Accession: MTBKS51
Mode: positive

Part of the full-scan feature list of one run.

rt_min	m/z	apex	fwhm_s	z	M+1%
15.69	544.473	8.5e1	4	-	-
15.69	593.584	7.7e1	11	-	-
15.69	638.657	6.5e1	9	-	-
15.69	502.437	6.3e1	25	-	-
15.69	664.670	5.1e1	5	-	-
15.69	609.616	4.9e1	5	-	-
15.69	397.349	4.3e1	3	-	-
15.69	500.510	3.3e1	5	-	-
15.69	445.323	1.1e2	13	-	-
15.69	624.642	6.7e1	11	-	-
15.69	527.440	6.2e1	3	-	-
15.69	670.598	6.1e1	5	-	-
15.69	394.342	5.9e1	3	-	-
15.69	455.363	5.9e1	4	-	-
15.69	444.347	4.2e1	5	-	-
15.69	489.339	4.0e1	4	-	-
15.69	649.644	3.9e1	4	-	-
15.69	385.349	3.6e1	6	-	-
15.69	760.587	3.3e1	10	-	-
15.70	559.490	6.5e1	4	-	-
15.70	489.412	6.5e1	3	-	-
15.70	515.432	5.9e1	6	-	-
15.70	501.407	5.6e1	5	-	-
15.70	607.604	5.4e1	7	-	-
15.70	716.553	5.0e1	6	-	-
15.70	676.684	5.0e1	5	-	-
15.70	678.677	4.9e1	7	-	-
15.70	165.990	3.8e1	14	-	-
15.71	542.448	1.1e2	6	-	-
15.71	539.535	8.0e1	25	-	-
15.71	484.489	7.9e1	8	-	-
15.71	465.403	7.9e1	14	-	-
15.71	467.425	7.9e1	7	-	-
15.71	630.595	7.2e1	5	-	-
15.71	599.510	7.1e1	5	-	-
15.71	605.578	6.6e1	4	-	-
15.71	419.334	4.9e1	10	-	-
15.71	407.340	4.8e1	12	-	-
15.71	660.512	4.7e1	3	-	-
15.71	541.444	4.4e1	4	-	-
15.72	746.576	6.6e1	10	-	-
15.72	585.504	6.4e1	3	-	-
15.72	527.537	5.1e1	20	-	-
15.72	426.400	5.1e1	10	-	-
15.73	447.364	6.4e1	19	-	-
15.73	569.480	5.7e1	5	-	-
15.73	617.467	3.9e1	4	-	-
15.73	528.547	3.6e1	6	-	-
15.74	561.514	8.8e1	2	-	-
15.74	620.612	8.6e1	20	-	-
15.74	636.647	6.7e1	5	-	-
15.74	517.452	6.4e1	7	-	-
15.74	684.589	6.1e1	5	-	-
15.74	415.304	5.3e1	18	-	-
15.74	273.170	5.0e1	10	-	-
15.74	577.411	4.6e1	5	-	-
15.74	322.294	3.9e1	4	-	-
15.74	678.261	3.8e1	27	-	-
15.74	500.517	3.5e1	4	-	-
15.74	514.539	3.5e1	12	-	-
15.75	380.327	6.5e1	4	-	-
15.75	674.650	5.2e1	4	-	-
15.75	446.355	4.6e1	5	-	-
15.75	336.301	4.5e1	5	-	-
15.75	438.387	1.2e2	4	-	-
15.75	560.523	1.1e2	5	-	-
15.75	582.594	8.0e1	5	-	-
15.75	422.365	6.9e1	7	-	-
15.75	477.411	6.5e1	20	-	-
15.75	568.481	5.4e1	3	-	-
15.75	575.421	4.6e1	5	-	-
15.75	682.601	3.8e1	5	-	-
15.75	339.343	3.8e1	5	-	-
15.76	519.467	8.0e1	17	-	-
15.76	449.376	7.0e1	4	-	-
15.76	469.364	5.4e1	5	-	-
15.76	658.640	5.0e1	8	-	-
15.76	654.589	4.9e1	6	-	-
15.76	704.707	4.0e1	5	-	-
15.76	485.499	4.0e1	4	-	-
15.76	103.960	3.7e1	3	-	-
15.76	494.815	3.6e1	7	-	-
15.77	559.504	6.9e1	6	-	-
15.77	435.365	6.8e1	8	-	-
15.77	145.960	5.1e1	9	-	-
15.77	528.559	4.1e1	3	-	-
15.77	412.380	3.9e1	15	-	-
15.77	241.888	3.6e1	10	-	-
15.77	481.344	3.6e1	5	-	-
15.78	518.469	1.1e2	32	-	-
15.78	526.536	1.1e2	20	-	-
15.78	634.626	9.7e1	18	-	-
15.78	495.467	8.5e1	17	-	-
15.78	581.592	7.2e1	4	-	-
15.78	599.523	7.1e1	4	-	-
15.78	616.471	6.7e1	3	-	-
15.78	554.452	6.6e1	16	-	-
15.78	650.663	6.3e1	6	-	-
15.78	429.325	5.1e1	14	-	-
15.78	699.604	4.9e1	6	-	-
15.78	597.506	4.7e1	5	-	-
15.78	420.357	3.2e1	4	-	-
15.79	556.459	1.1e2	11	-	-
15.79	509.480	9.5e1	12	-	-
15.79	223.990	8.2e1	8	-	-
15.79	461.379	6.2e1	11	-	-
15.79	448.387	5.1e1	4	-	-
15.79	751.540	4.3e1	7	-	-
15.79	597.627	3.2e1	4	-	-
15.80	558.498	1.0e2	24	-	-
15.80	504.448	9.1e1	36	-	-
15.80	547.504	8.4e1	7	-	-
15.80	575.526	8.4e1	3	-	-
15.80	459.354	7.0e1	10	-	-
15.80	380.332	6.5e1	7	-	-
15.80	587.533	6.5e1	5	-	-
15.80	660.640	6.2e1	20	-	-
15.80	408.365	5.9e1	3	-	-
15.80	603.567	5.8e1	5	-	-
15.80	716.564	4.2e1	3	-	-
15.80	663.663	4.0e1	5	-	-
15.80	498.404	9.8e1	5	-	-
15.80	443.337	6.8e1	8	-	-
15.80	670.610	5.8e1	4	-	-
15.80	583.499	5.1e1	4	-	-
15.80	633.605	5.1e1	3	-	-
15.80	542.571	4.2e1	5	-	-
15.80	528.552	3.9e1	5	-	-
15.80	655.574	3.9e1	4	-	-
15.80	494.822	3.1e1	5	-	-
15.81	532.484	1.2e2	27	-	-
15.81	512.517	1.2e2	7	-	-
15.81	542.445	1.1e2	13	-	-
15.81	539.533	1.0e2	30	-	-
15.81	424.365	1.0e2	6	-	-
15.81	584.503	9.7e1	4	-	-
15.81	598.520	9.2e1	7	-	-
15.81	481.447	8.1e1	12	-	-
15.81	503.429	7.4e1	8	-	-
15.81	497.491	7.0e1	4	-	-
15.81	555.570	5.3e1	4	-	-
15.82	523.501	1.2e2	31	-	-
15.82	452.404	1.1e2	12	-	-
15.82	357.265	9.1e1	15	-	-
15.82	636.625	8.8e1	4	-	-
15.82	553.547	8.4e1	5	-	-
15.82	453.410	7.9e1	7	-	-
15.82	581.573	7.3e1	4	-	-
15.82	672.532	6.3e1	4	-	-
15.82	555.468	6.1e1	3	-	-
15.82	397.345	6.1e1	18	-	-
15.82	790.592	5.8e1	4	-	-
15.82	469.448	5.8e1	13	-	-
15.82	371.286	5.2e1	9	-	-
15.82	649.652	4.3e1	7	-	-
15.83	608.607	1.2e2	12	-	-
15.83	551.530	1.1e2	11	-	-
15.83	556.469	1.1e2	4	-	-
15.83	468.392	1.0e2	4	-	-
15.83	702.547	1.0e2	20	-	-
15.83	622.627	9.5e1	17	-	-
15.83	505.444	8.4e1	13	-	-
15.83	515.425	7.4e1	4	-	-
15.83	644.611	7.2e1	20	-	-
15.83	110.020	5.0e1	17	-	-
15.83	409.358	4.6e1	5	-	-
15.83	542.558	4.3e1	4	-	-
15.83	393.319	4.2e1	5	-	-
15.83	402.293	3.6e1	9	-	-
15.83	195.125	3.5e1	11	-	-
15.83	589.436	3.4e1	5	-	-
15.84	423.356	1.0e2	10	-	-
15.84	589.554	7.5e1	14	-	-
15.84	624.641	7.2e1	19	-	-
15.84	425.368	6.7e1	11	-	-
15.84	437.384	6.3e1	4	-	-
15.84	408.359	6.3e1	6	-	-
15.84	583.481	6.1e1	5	-	-
15.84	575.430	5.1e1	4	-	-
15.84	407.334	5.0e1	5	-	-
15.84	751.525	4.8e1	5	-	-
15.84	533.378	4.5e1	4	-	-
15.84	413.369	3.8e1	5	-	-
15.84	352.304	3.6e1	6	-	-
15.85	530.462	1.1e2	14	-	-
15.85	636.640	8.9e1	4	-	-
15.85	610.619	8.8e1	7	-	-
15.85	475.398	7.7e1	6	-	-
15.85	490.436	7.7e1	15	-	-
15.85	585.499	7.5e1	5	-	-
15.85	596.522	6.6e1	7	-	-
15.85	433.348	6.4e1	8	-	-
15.85	617.579	5.9e1	13	-	-
15.85	674.653	5.4e1	6	-	-
15.85	217.109	4.4e1	6	-	-
15.85	730.564	4.1e1	5	-	-
15.86	438.386	1.2e2	5	-	-
15.86	464.420	7.1e1	7	-	-
15.86	644.489	5.1e1	5	-	-
15.86	393.227	4.5e1	7	-	-
15.86	349.292	4.3e1	8	-	-
15.86	661.642	4.0e1	3	-	-
15.86	744.595	4.0e1	5	-	-
15.86	686.203	3.6e1	7	-	-
15.86	758.572	3.6e1	5	-	-
15.86	103.958	3.5e1	7	-	-
15.86	511.499	1.0e2	11	-	-
15.86	561.512	9.8e1	2	-	-
15.86	497.480	9.4e1	7	-	-
15.86	436.381	8.8e1	19	-	-
15.86	421.349	7.5e1	9	-	-
15.86	450.398	7.4e1	4	-	-
15.86	626.555	7.3e1	12	-	-
15.86	411.359	6.7e1	11	-	-
15.86	541.558	6.3e1	5	-	-
15.86	582.488	6.1e1	8	-	-
15.86	595.602	5.2e1	7	-	-
15.86	434.372	5.0e1	16	-	-
15.86	336.299	5.0e1	6	-	-
15.86	457.342	4.9e1	3	-	-
15.87	702.538	1.2e2	9	-	-
15.87	551.538	1.0e2	4	-	-
15.87	535.494	9.7e1	5	-	-
15.87	493.451	8.1e1	15	-	-
15.87	672.540	7.2e1	2	-	-
15.87	422.377	6.9e1	9	-	-
15.87	684.619	5.8e1	4	-	-
15.87	619.439	4.3e1	4	-	-
15.87	597.616	4.3e1	4	-	-
15.87	716.551	4.2e1	3	-	-
15.87	486.505	3.5e1	6	-	-
15.87	745.578	3.5e1	11	-	-
15.88	396.341	1.2e2	9	-	-
15.88	521.478	1.1e2	18	-	-
15.88	584.495	9.8e1	10	-	-
15.88	648.640	9.3e1	11	-	-
15.88	517.437	8.9e1	7	-	-
15.88	519.464	8.8e1	10	-	-
15.88	437.374	8.4e1	21	-	-
15.88	481.454	8.1e1	3	-	-
15.88	557.461	7.8e1	7	-	-
15.88	483.391	5.6e1	4	-	-
15.88	353.287	4.7e1	5	-	-
15.88	621.443	4.3e1	5	-	-
15.88	412.380	4.2e1	6	-	-
15.88	527.547	4.1e1	11	-	-
15.88	542.565	3.8e1	6	-	-
15.88	322.299	3.5e1	10	-	-
15.88	282.281	3.4e1	14	-	-
15.88	795.560	3.2e1	5	-	-
15.88	453.782	3.1e1	6	-	-
15.89	553.558	9.2e1	4	-	-
15.89	591.564	9.1e1	11	-	-
15.89	543.449	8.8e1	30	-	-
15.89	473.366	7.7e1	9	-	-
15.89	676.659	6.8e1	5	-	-
15.89	399.310	6.0e1	4	-	-
15.89	365.293	4.6e1	5	-	-
15.89	368.312	4.4e1	11	-	-
15.89	402.297	4.3e1	4	-	-
15.89	500.525	3.5e1	8	-	-
15.90	464.411	8.5e1	6	-	-
15.90	513.425	7.3e1	16	-	-
15.90	439.388	6.9e1	8	-	-
15.90	425.375	6.7e1	3	-	-
15.90	668.602	4.9e1	9	-	-
15.90	635.635	4.5e1	6	-	-
15.90	375.278	3.5e1	10	-	-
15.90	485.491	3.1e1	5	-	-
15.91	498.502	1.0e2	37	1	50
15.91	544.478	9.4e1	13	-	-
15.91	313.240	5.2e1	21	-	-
15.91	354.298	5.1e1	6	-	-
15.91	637.641	5.1e1	4	-	-
15.91	434.365	5.0e1	5	-	-
15.91	371.281	4.9e1	5	-	-
15.91	456.448	4.9e1	7	-	-
15.91	633.622	4.0e1	7	-	-
15.91	506.467	1.2e2	32	-	-
15.91	480.445	1.2e2	14	-	-
15.91	593.576	9.4e1	9	-	-
15.91	595.593	6.8e1	5	-	-
15.91	351.268	4.4e1	7	-	-
15.91	742.628	3.4e1	4	-	-
15.91	470.359	3.2e1	7	-	-
15.92	466.423	1.2e2	10	-	-
15.92	529.434	1.2e2	26	-	-
15.92	512.420	1.0e2	16	-	-
15.92	545.475	8.7e1	17	-	-
15.92	648.648	8.3e1	5	-	-
15.92	363.269	7.5e1	4	-	-
15.92	674.660	5.9e1	6	-	-
15.92	513.519	5.6e1	20	-	-
15.92	149.026	5.4e1	22	-	-
15.92	658.641	5.3e1	2	-	-
15.92	678.683	4.8e1	9	-	-
15.92	407.343	4.6e1	3	-	-
15.92	751.514	4.1e1	8	-	-
15.92	406.347	3.6e1	5	-	-
15.93	465.400	9.7e1	3	-	-
15.93	634.629	9.5e1	17	-	-
15.93	478.429	9.1e1	3	-	-
15.93	575.529	8.5e1	12	-	-
15.93	541.438	6.5e1	4	-	-
15.93	631.600	4.9e1	3	-	-
15.93	367.312	4.9e1	5	-	-
15.93	707.511	4.5e1	8	-	-
15.93	674.480	4.1e1	5	-	-
15.93	625.647	3.2e1	5	-	-
15.94	512.523	1.0e2	7	-	-
15.94	380.334	7.9e1	7	-	-
15.94	559.496	7.4e1	14	-	-
15.94	476.420	6.7e1	16	-	-
15.94	273.171	6.2e1	10	-	-
15.94	686.557	6.1e1	4	-	-
15.94	583.497	5.7e1	4	-	-
15.94	426.394	4.4e1	5	-	-
15.94	704.708	3.8e1	7	-	-
15.94	395.342	3.2e1	8	-	-
15.95	452.409	1.0e2	12	-	-
15.95	527.442	9.3e1	6	-	-
15.95	475.393	8.8e1	6	-	-
15.95	463.399	8.6e1	18	-	-
15.95	437.379	7.9e1	7	-	-
15.95	453.402	7.3e1	5	-	-
15.95	605.581	6.7e1	4	-	-
15.95	554.442	6.0e1	5	-	-
15.95	660.504	5.1e1	9	-	-
15.95	353.296	4.8e1	9	-	-
15.95	747.581	4.7e1	13	-	-
15.95	458.362	4.0e1	4	-	-
15.95	1118.406	3.7e1	4	-	-
15.95	675.668	3.1e1	4	-	-
15.96	535.499	1.1e2	15	-	-
15.96	525.516	1.1e2	24	-	-
15.96	616.584	9.3e1	28	-	-
15.96	589.537	8.6e1	5	-	-
15.96	662.653	8.6e1	22	-	-
15.96	610.627	7.9e1	16	1	46
15.96	603.566	7.8e1	4	-	-
15.96	422.363	7.8e1	4	-	-
15.96	484.492	6.8e1	10	-	-
15.96	467.432	6.7e1	4	-	-
15.96	568.470	5.9e1	6	-	-
15.96	284.914	5.0e1	15	-	-
15.96	217.106	4.5e1	17	-	-
15.96	442.432	4.3e1	5	-	-
15.96	569.597	3.4e1	4	-	-
15.97	618.592	1.1e2	24	-	-
15.97	561.508	1.1e2	10	-	-
15.97	533.481	9.0e1	11	-	-
15.97	633.610	5.7e1	8	-	-
15.97	291.256	5.4e1	6	-	-
15.97	690.690	5.1e1	6	-	-
15.97	103.957	4.4e1	4	-	-
15.97	556.576	4.4e1	4	-	-
15.97	528.549	4.0e1	7	-	-
15.97	384.353	3.9e1	3	-	-
15.97	677.678	3.3e1	6	-	-
15.97	518.462	1.2e2	4	-	-
15.97	549.512	1.2e2	21	-	-
15.97	537.512	1.1e2	18	-	-
15.97	636.640	1.0e2	31	-	-
15.97	357.262	1.0e2	23	-	-
15.97	491.430	9.2e1	19	-	-
15.97	476.413	6.8e1	7	-	-
15.97	644.618	6.4e1	7	-	-
15.97	555.566	6.3e1	14	-	-
15.97	486.399	6.3e1	10	-	-
15.97	355.293	3.8e1	4	-	-
15.97	142.995	3.3e1	5	-	-
15.98	517.437	7.7e1	2	-	-
15.98	664.665	6.8e1	5	-	-
15.98	712.630	5.9e1	3	-	-
15.98	486.388	5.4e1	9	-	-
15.98	393.315	4.7e1	3	-	-
15.98	678.257	4.4e1	5	-	-
15.99	509.478	1.0e2	18	-	-
15.99	519.455	9.8e1	4	-	-
15.99	443.338	9.3e1	19	-	-
15.99	577.553	8.6e1	4	-	-
15.99	273.167	6.4e1	9	-	-
15.99	541.555	5.6e1	6	-	-
15.99	420.354	5.2e1	3	-	-
16.00	464.421	7.1e1	4	-	-
16.00	462.400	6.4e1	18	-	-
16.01	512.516	1.1e2	6	-	-
16.01	648.630	9.7e1	4	-	-
16.01	622.632	9.1e1	6	-	-
16.01	557.459	8.4e1	7	-	-
16.01	479.431	8.2e1	27	-	-
16.01	569.581	5.9e1	7	-	-
16.01	514.531	4.8e1	6	-	-
16.01	714.577	4.7e1	6	-	-
16.01	686.532	4.5e1	3	-	-
16.01	195.122	3.3e1	11	-	-
16.02	620.610	1.2e2	19	-	-
16.02	451.387	7.9e1	6	-	-
16.02	483.381	6.8e1	5	-	-
16.02	439.393	6.8e1	3	-	-
